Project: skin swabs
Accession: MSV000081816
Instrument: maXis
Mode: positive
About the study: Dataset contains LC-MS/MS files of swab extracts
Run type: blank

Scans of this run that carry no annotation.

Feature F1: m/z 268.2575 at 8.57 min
101.096 23
173.091 26
226.253 33
268.258 100

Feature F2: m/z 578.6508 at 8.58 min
228.119 4
255.161 3
260.870 1
297.238 2
298.346 6
315.204 3
326.381 6
327.382 3
352.291 2
411.150 3
522.593 3
533.301 3
561.532 2
575.465 3
576.460 2
578.657 100

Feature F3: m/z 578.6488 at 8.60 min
173.149 33
228.125 100
237.124 31
253.157 17
256.013 35
282.280 24
298.341 29
300.801 18
311.901 24
317.016 27
382.238 22
445.029 19
489.888 29
522.612 20
535.859 19
553.646 23
575.231 25
576.650 39

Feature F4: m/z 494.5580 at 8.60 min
82.946 36
179.121 25
228.119 98
262.925 29
269.167 20
270.315 61
271.325 30
288.043 32
319.954 25
328.913 28
335.914 28
340.865 21
360.035 21
380.085 29
418.965 21
423.200 20
434.224 42
492.547 100

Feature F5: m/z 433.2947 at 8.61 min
155.139 12
179.003 13
186.889 19
206.893 13
210.986 13
228.119 100
229.121 36
236.021 17
265.994 13
268.892 3
309.961 11
357.181 13
391.002 12
406.038 13
409.284 7
431.256 14
431.325 13
433.293 39

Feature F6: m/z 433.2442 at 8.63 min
164.978 23
167.055 19
179.002 15
180.976 19
181.004 24
182.992 25
196.992 31
213.009 20
228.117 100
230.864 4
246.019 22
268.770 13
268.795 16
298.926 17
374.778 17
431.295 15

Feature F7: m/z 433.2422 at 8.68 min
163.970 25
178.995 68
179.072 34
179.991 38
194.992 24
198.987 23
220.024 19
228.117 100
228.151 32
229.124 31
231.062 21
253.014 26
273.176 36
286.073 38
289.201 28
343.155 24
388.749 15
418.230 20

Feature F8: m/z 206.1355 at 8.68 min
76.075 3
102.058 3
131.073 1
152.102 1
170.098 1
170.112 1
171.120 2
181.975 1
188.128 11
188.162 1
206.138 100

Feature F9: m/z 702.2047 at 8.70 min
175.132 13
223.066 32
225.038 14
266.995 19
281.053 34
297.081 25
299.058 20
341.016 16
355.070 81
356.060 19
371.098 100
372.102 31
429.091 52
430.093 31
431.096 17
445.114 58
446.118 28
702.214 18

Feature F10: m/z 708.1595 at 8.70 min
101.097 6
224.060 6
228.120 10
287.008 5
299.070 8
301.131 6
331.208 5
343.023 6
356.069 7
364.944 5
372.107 6
373.107 7
447.121 15
505.842 7
506.894 6
550.583 5
705.603 5
708.167 100

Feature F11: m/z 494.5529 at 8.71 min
184.891 24
227.812 25
228.118 100
286.087 23
287.077 19
288.074 22
289.066 24
303.151 18
326.200 24
363.806 32
395.998 17
458.324 17
465.852 22
471.806 32
475.304 30
489.800 22
492.508 16
492.546 50

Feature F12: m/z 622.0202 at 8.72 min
219.022 6
228.117 12
228.908 5
247.934 5
248.905 6
268.917 6
285.835 8
364.185 6
371.966 5
392.750 5
395.970 5
413.982 8
415.968 12
487.215 5
601.712 6
606.607 4
619.222 6
622.027 100

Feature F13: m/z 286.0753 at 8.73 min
80.949 13
171.115 16
214.012 10
217.890 16
228.117 100
284.289 12
284.324 38

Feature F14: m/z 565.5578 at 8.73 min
157.123 22
228.123 16
229.122 17
281.293 40
282.277 67
283.278 36
298.347 26
299.307 30
300.324 22
309.328 24
310.311 100
311.305 18
327.336 34
408.061 16
562.600 21
562.621 28
563.460 25
565.562 71

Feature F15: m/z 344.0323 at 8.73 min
80.949 13
171.000 10
178.104 6
228.117 100
286.995 13
299.108 9
303.096 11
342.195 17
342.354 11

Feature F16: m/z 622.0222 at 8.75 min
167.936 5
173.129 9
227.923 5
228.121 13
249.159 6
254.921 6
267.961 5
286.094 6
306.091 6
373.952 7
379.981 5
413.411 5
414.316 5
475.989 6
477.990 9
559.032 6
565.817 5
622.026 100

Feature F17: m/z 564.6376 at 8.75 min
117.089 12
228.125 14
237.127 12
282.276 61
282.308 9
286.093 9
298.346 19
299.310 23
309.322 25
310.311 39
314.340 10
327.336 15
337.090 10
402.206 10
525.038 10
561.617 12
562.610 10
564.636 100

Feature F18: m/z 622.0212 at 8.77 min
98.982 34
99.077 36
202.061 35
211.910 46
228.118 100
230.922 41
285.895 33
332.937 60
347.962 41
349.970 43
373.957 31
393.961 43
396.940 35
400.739 42
400.988 32
413.972 42
419.951 43
558.004 62

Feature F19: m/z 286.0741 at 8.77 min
99.116 17
161.063 16
194.861 6
202.863 10
215.888 8
227.101 9
228.117 100
229.121 21
245.872 9
284.243 12

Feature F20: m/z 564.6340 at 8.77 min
138.904 6
174.954 4
179.127 4
228.121 12
230.099 4
234.006 4
277.963 5
282.281 22
283.223 4
284.340 5
298.345 10
299.300 13
309.331 3
310.308 43
311.311 12
327.340 5
562.369 4
564.639 100

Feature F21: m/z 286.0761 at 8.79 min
80.946 22
83.085 20
122.103 10
228.119 100
229.123 18
230.133 13
231.099 11
240.231 12
261.904 9
270.078 11
284.292 17
284.339 13

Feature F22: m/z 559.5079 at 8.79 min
201.129 3
209.109 5
226.097 3
228.127 9
258.815 3
274.018 3
274.884 3
286.078 4
337.204 3
351.221 3
355.166 3
374.739 3
413.385 4
415.113 4
441.303 3
444.757 3
556.593 3
559.516 100

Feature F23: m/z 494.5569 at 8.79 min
140.065 12
189.016 10
193.983 7
228.120 14
256.299 8
257.016 7
257.250 15
272.808 6
275.214 8
287.084 8
288.070 12
308.067 11
310.033 7
320.787 8
351.255 7
471.804 7
491.310 6
494.563 100

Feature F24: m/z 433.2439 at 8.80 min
178.998 10
180.981 19
181.980 13
190.896 12
195.003 8
198.990 14
228.120 100
229.003 6
249.072 11
267.084 10
369.078 8
389.763 11
431.257 12
433.247 7

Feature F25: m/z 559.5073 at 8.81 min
228.120 8
235.078 2
265.080 4
296.788 4
328.841 1
331.724 2
391.158 2
396.024 2
456.345 2
512.304 3
518.377 1
524.381 1
556.441 3
557.573 1
559.515 100

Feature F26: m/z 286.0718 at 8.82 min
80.946 16
119.087 5
151.976 16
196.884 16
202.866 16
215.894 12
226.100 11
228.119 100
229.126 15
243.882 14
284.304 14
284.338 9

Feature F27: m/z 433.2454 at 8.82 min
146.907 36
165.091 6
170.023 24
180.976 31
194.982 34
197.853 5
210.990 11
213.005 31
222.004 14
222.025 29
228.117 100
228.998 30
229.119 43
229.935 11
230.178 6
252.006 30
283.095 19
405.003 19

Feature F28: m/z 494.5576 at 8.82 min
124.089 9
175.033 5
206.889 4
217.806 4
240.225 5
257.256 8
270.313 11
292.228 6
318.788 7
321.229 5
328.035 7
427.991 5
451.780 5
453.779 7
465.776 7
479.319 5
492.542 6
494.562 100

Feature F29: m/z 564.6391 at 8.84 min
109.099 5
193.074 6
228.117 18
282.281 14
283.283 14
293.170 6
293.193 7
299.302 13
299.343 16
309.324 7
310.313 18
327.327 6
397.030 7
517.451 6
561.530 15
562.530 9
562.603 9
564.642 100

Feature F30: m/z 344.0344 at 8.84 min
80.945 20
97.098 9
156.137 22
203.179 30
212.149 37
226.181 17
227.140 11
228.116 100
229.127 58
302.026 30
342.281 6

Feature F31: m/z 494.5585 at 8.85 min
150.021 54
155.144 100
226.103 54
228.120 89
284.778 54
287.087 54
288.074 87
290.787 53
293.063 54
315.006 46
325.139 46
375.723 57
377.259 47
381.161 75
397.075 50
417.958 50
456.309 85
492.543 68

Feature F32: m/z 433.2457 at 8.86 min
164.987 18
169.026 18
178.999 50
181.000 15
222.074 27
227.994 21
228.119 100
228.993 19
229.120 15
230.124 23
231.072 17
265.074 21
266.070 39
270.894 21
307.033 14
333.308 15
431.246 15
431.387 26

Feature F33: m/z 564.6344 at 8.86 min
217.078 6
228.121 18
229.126 7
281.291 6
282.274 19
298.333 8
299.303 23
310.309 34
311.306 7
312.362 7
327.331 13
330.839 9
425.325 6
463.253 9
477.356 6
523.014 6
561.527 15
564.641 100

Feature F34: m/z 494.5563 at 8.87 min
234.005 7
241.123 5
242.937 5
270.312 6
271.304 6
272.079 5
288.082 12
289.784 5
298.346 8
323.102 6
338.273 5
341.679 6
359.822 9
408.789 8
471.803 8
488.785 5
492.549 17
494.562 100

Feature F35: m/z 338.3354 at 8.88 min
114.125 35
123.112 30
139.118 52
140.064 31
164.159 52
192.970 42
221.222 33
224.017 64
241.239 36
242.845 34
263.264 50
265.251 27
279.211 32
280.158 33
303.307 39
304.293 28
315.260 14
321.316 100

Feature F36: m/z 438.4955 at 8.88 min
174.018 100
190.899 78
214.253 78
234.013 88
249.916 48
271.316 53
274.897 53
302.796 44
309.129 65
345.029 36
377.258 50
397.205 27
397.311 55
436.371 32

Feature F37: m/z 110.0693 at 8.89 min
99.518 29
110.073 100

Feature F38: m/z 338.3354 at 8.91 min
97.007 14
97.119 13
100.075 21
135.118 12
149.129 14
191.177 23
212.200 9
223.144 10
254.240 10
285.110 4
294.304 18
321.332 19
338.338 100

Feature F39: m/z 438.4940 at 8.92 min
80.946 63
98.985 32
233.039 36
233.120 68
239.266 27
256.295 29
270.316 100
272.317 66
383.195 53
421.354 15
436.372 55

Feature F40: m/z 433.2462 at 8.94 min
210.105 8
227.105 11
228.118 100
291.208 10
315.148 5
431.266 6

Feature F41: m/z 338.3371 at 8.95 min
100.072 6
107.081 5
109.107 6
149.135 5
167.158 5
198.188 5
207.219 5
208.960 6
213.199 6
303.310 3
309.096 3
319.134 4
321.309 25
338.339 100

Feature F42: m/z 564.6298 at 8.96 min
210.141 32
228.121 100
237.081 37
281.328 34
282.277 53
282.936 27
283.258 41
299.259 30
301.008 28
309.336 56
310.324 32
311.306 57
312.324 51
312.355 49
328.315 30
478.428 29
562.590 50
562.633 75

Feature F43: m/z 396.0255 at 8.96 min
80.953 36
103.071 18
141.161 20
228.116 100
313.098 12
314.079 15
315.002 15
356.177 15
379.311 16
394.344 19

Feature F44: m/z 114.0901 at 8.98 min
113.068 17
113.173 4
114.090 100

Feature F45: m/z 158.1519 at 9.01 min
102.091 24
158.156 100

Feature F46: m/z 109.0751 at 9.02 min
109.076 100
109.566 4

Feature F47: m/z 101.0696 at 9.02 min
101.070 100
101.104 15

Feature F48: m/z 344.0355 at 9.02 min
173.061 11
216.105 16
226.105 12
228.120 100
255.209 12
272.204 4
284.116 7
302.042 11
306.108 16
326.011 15
327.191 15
342.175 10

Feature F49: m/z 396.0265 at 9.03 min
190.901 10
228.122 100
394.344 48

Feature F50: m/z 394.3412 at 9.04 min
89.060 3
188.104 4
190.899 3
210.130 4
225.104 3
228.120 22
236.016 3
255.152 3
293.166 3
313.161 2
317.185 3
322.246 2
325.091 3
337.083 2
355.220 2
364.036 3
379.378 2
394.346 100

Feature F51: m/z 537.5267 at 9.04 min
139.006 9
173.144 11
216.072 8
216.100 9
217.072 9
217.971 9
228.121 15
281.294 17
282.276 100
283.280 21
310.036 8
312.328 10
318.792 12
336.780 8
360.816 8
398.030 13
489.810 8
537.534 70

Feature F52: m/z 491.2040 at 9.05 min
98.983 20
199.810 16
228.115 78
264.173 16
267.262 16
270.015 15
270.331 25
283.186 23
286.043 13
286.077 100
287.058 12
287.085 16
288.080 52
346.005 18
416.972 18
451.781 19
466.789 12
489.389 28

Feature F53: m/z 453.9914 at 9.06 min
228.118 100
264.139 6
282.066 8
288.084 10
325.276 8
433.082 12
435.367 9
452.430 10

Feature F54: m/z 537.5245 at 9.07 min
209.051 8
220.961 7
228.118 10
230.120 9
235.889 8
281.290 9
282.275 100
283.282 12
284.287 8
299.304 28
300.301 12
408.793 12
433.394 7
453.789 9
471.789 13
475.329 7
504.181 7
512.842 10

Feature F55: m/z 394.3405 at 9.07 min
171.142 29
191.888 40
228.114 100
357.210 20

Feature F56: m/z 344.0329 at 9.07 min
142.898 9
197.889 10
228.119 100
228.188 4
229.116 11
249.871 8
283.273 11
302.168 5
327.190 8
342.266 19

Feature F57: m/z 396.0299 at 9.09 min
158.179 7
191.022 13
191.043 14
195.092 19
201.180 16
228.121 100
229.121 15
266.063 21
291.310 11
308.705 5
331.166 18
339.091 10
354.991 10
366.245 20
394.212 9
394.341 39

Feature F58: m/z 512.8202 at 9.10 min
188.125 21
228.118 100
229.120 21
286.071 18
303.838 19
318.789 16
324.020 19
339.088 29
341.054 23
404.001 11
453.181 15
456.673 5
471.325 14
509.550 14
509.597 16
510.510 11
510.549 17

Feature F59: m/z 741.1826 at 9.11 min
178.997 16
221.084 21
266.016 19
281.051 100
299.061 74
324.981 15
326.959 14
326.991 15
355.068 24
356.072 21
357.064 20
359.022 23
415.035 21
429.090 39
430.086 44
503.101 59
504.116 26
505.123 18

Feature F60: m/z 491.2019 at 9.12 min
164.089 28
200.030 24
228.122 100
238.801 21
268.297 29
278.797 23
286.081 85
296.072 18
316.786 19
318.804 38
323.040 22
323.267 26
340.895 35
400.965 18
407.993 17
456.331 31
485.822 17
489.402 18

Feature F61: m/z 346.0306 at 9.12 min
228.120 100
229.119 8
286.986 17
289.115 10
301.057 8
344.256 10

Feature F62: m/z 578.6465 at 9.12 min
103.010 41
106.963 30
208.129 31
228.118 100
256.116 83
269.173 38
280.253 41
298.342 70
310.307 57
326.301 33
327.379 39
372.165 29
496.935 34
536.969 30
558.513 33
563.351 33
575.458 31
576.669 49

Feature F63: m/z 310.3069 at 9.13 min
107.988 100
251.201 30
255.005 90
275.086 75
275.764 51
308.172 82
310.307 66

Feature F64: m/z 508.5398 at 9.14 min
132.054 8
137.069 8
157.085 10
228.119 11
229.110 10
245.094 7
256.261 22
284.290 10
299.349 8
301.029 11
302.239 10
343.975 10
449.362 6
465.091 8
489.784 7
496.932 13
506.567 19
508.546 100

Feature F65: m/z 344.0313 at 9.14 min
86.101 18
140.069 4
228.120 100
229.131 17
230.116 12
230.859 9
262.940 4
315.082 10
316.997 17
342.136 25

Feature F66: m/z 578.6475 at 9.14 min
104.026 46
194.980 43
228.119 100
229.120 44
285.004 38
298.346 34
299.345 33
311.324 42
313.281 31
317.194 53
324.350 34
371.144 31
374.061 34
528.097 31
537.268 30
537.527 33
576.506 42
576.632 55

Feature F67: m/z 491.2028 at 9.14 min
175.000 40
227.049 38
228.125 35
228.138 58
229.120 72
286.080 100
287.081 44
318.797 39
350.051 60
361.818 46
367.214 33
372.984 42
431.411 40
446.996 15
457.135 37
457.440 47
488.350 31
489.408 38

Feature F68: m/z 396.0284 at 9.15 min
123.140 24
165.057 28
210.132 22
228.120 100
228.909 6
229.119 20
272.203 11
337.228 20

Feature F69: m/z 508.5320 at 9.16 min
135.969 35
228.121 100
242.988 36
256.266 35
259.155 27
284.295 18
364.251 24
384.979 16
404.803 36
445.166 13
468.989 24
490.056 24
506.349 22
506.566 40

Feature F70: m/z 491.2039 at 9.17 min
196.866 7
228.120 100
270.317 10
272.817 12
286.078 51
288.070 27
288.089 20
289.084 6
290.105 12
321.121 12
331.083 12
347.138 8
396.876 7
398.950 13
406.790 14
448.953 9
449.335 11
488.324 17

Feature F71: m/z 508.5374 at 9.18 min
183.208 4
228.119 5
256.113 3
256.299 5
274.910 3
284.289 4
304.088 5
305.164 5
322.318 3
341.990 4
347.786 5
454.323 3
466.830 3
468.977 4
469.804 4
487.824 6
491.274 3
508.544 100

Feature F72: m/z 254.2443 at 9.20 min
195.211 29
201.095 44
210.111 37
254.240 100

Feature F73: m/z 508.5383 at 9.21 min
126.021 5
228.118 11
229.128 12
284.288 7
284.327 6
290.219 5
302.796 6
330.244 8
343.150 5
392.129 5
418.943 6
438.425 4
447.382 5
467.789 9
503.835 4
506.330 5
506.553 9
508.543 100

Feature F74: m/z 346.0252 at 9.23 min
140.052 19
228.121 100
288.143 17
321.909 19
330.065 20
344.183 19
